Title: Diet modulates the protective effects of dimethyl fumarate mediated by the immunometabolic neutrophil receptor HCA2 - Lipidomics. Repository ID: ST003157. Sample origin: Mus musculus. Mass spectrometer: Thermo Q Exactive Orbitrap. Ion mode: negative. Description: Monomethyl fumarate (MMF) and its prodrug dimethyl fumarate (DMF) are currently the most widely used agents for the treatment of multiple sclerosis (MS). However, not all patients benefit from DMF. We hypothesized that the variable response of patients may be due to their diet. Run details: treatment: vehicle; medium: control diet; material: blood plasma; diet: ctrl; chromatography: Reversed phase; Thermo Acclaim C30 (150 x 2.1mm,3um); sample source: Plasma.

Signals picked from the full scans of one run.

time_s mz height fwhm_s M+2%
1155 956.872 4.6e4 78 -
1155 888.884 4.5e4 92 -
1155 830.842 4.4e4 92 -
1155 1220.770 4.2e4 28 50
1155 762.853 4.1e4 65 -
1155 836.892 4.0e4 112 -
1155 739.896 3.7e4 80 -
1158 768.711 5.8e4 11 -
1158 644.904 5.0e4 98 -
1158 619.906 4.4e4 106 -
1158 722.705 4.2e4 11 -
1158 704.819 3.7e4 80 -
1160 1013.828 7.0e4 22 -
1160 598.856 4.8e4 180 -
1163 992.808 7.6e4 17 -
1163 379.157 4.0e4 77 -
1166 999.723 1.6e5 11 -
1169 602.915 4.5e5 68 -
1169 316.948 1.7e5 53 -
1169 1018.821 1.3e5 30 23
1169 521.914 9.3e4 53 -
1169 564.938 9.1e4 83 -
1169 616.930 9.1e4 50 -
1169 562.900 7.7e4 50 -
1169 633.115 7.6e4 53 -
1169 701.103 6.6e4 80 -
1169 548.943 5.9e4 47 -
1169 398.951 3.9e4 53 -
1169 988.729 3.8e4 17 -
1172 578.871 2.4e5 68 -
1172 714.847 1.7e5 95 -
1172 630.888 1.3e5 88 -
1172 660.875 8.2e4 78 -
1172 673.879 7.4e4 138 -
1172 684.918 7.1e4 68 -
1172 700.915 6.5e4 138 -
1172 496.950 6.4e4 50 -
1172 442.895 4.8e4 50 -
1172 636.830 3.7e4 47 -
1172 1117.893 3.7e4 22 -
1174 656.888 7.2e5 80 4
1174 724.876 5.2e5 95 5
1174 670.904 3.5e5 78 4
1174 738.892 2.7e5 95 -
1174 646.859 2.2e5 86 31
1174 874.867 1.7e5 95 -
1174 728.862 8.4e4 87 -
1174 580.868 7.7e4 53 -
1174 752.906 6.9e4 65 -
1174 1078.832 6.1e4 95 -
1174 820.895 5.8e4 90 -
1174 741.867 5.5e4 167 -
1174 694.865 4.6e4 68 -
1174 666.843 4.4e4 175 -
1174 646.942 4.4e4 70 -
1177 605.891 1.0e5 83 -
1177 632.927 8.9e4 98 -
1177 592.886 8.6e4 53 -
1177 512.879 6.5e4 47 -
1177 716.844 5.8e4 80 -
1177 769.092 4.9e4 132 -
1177 994.823 4.7e4 16 -
1177 626.877 4.4e4 80 -
1180 510.882 1.8e5 50 -
1180 384.936 1.6e5 53 -
1180 589.902 1.2e5 50 -
1180 537.902 9.8e4 86 -
1180 837.079 5.3e4 100 -
1180 494.912 4.0e4 50 -
1180 469.914 3.9e4 73 -
1182 452.924 3.6e5 50 -
1182 534.927 3.6e5 53 -
1182 524.898 6.5e4 50 -
1182 862.686 4.7e4 8 -
1185 466.939 1.5e5 53 -
1185 378.154 1.1e5 74 -
1185 565.127 8.8e4 80 -
1188 1167.907 4.2e4 22 -
1194 533.530 1.0e5 11 -
1194 1070.852 4.9e4 16 -
1196 1044.838 7.7e4 52 -
1196 976.836 5.6e4 11 -
1199 361.163 7.6e5 98 -
1199 1093.895 1.6e5 24 24
1199 973.751 1.1e5 11 -
1199 947.735 9.4e4 11 -
1199 1118.920 6.8e4 11 -
1199 294.179 3.7e4 109 -
1199 409.311 3.7e4 150 -
1201 1066.888 9.2e4 11 38
1201 1161.882 4.2e4 24 33
1204 1046.852 6.1e4 24 29
1204 796.742 4.0e4 11 -
1207 656.886 4.5e5 14 4
1207 602.914 3.8e5 17 -
1207 724.874 2.8e5 14 -
1207 670.902 2.2e5 14 -
1207 1119.906 2.2e5 22 -
1207 578.869 1.7e5 17 33
1207 792.861 1.7e5 17 -
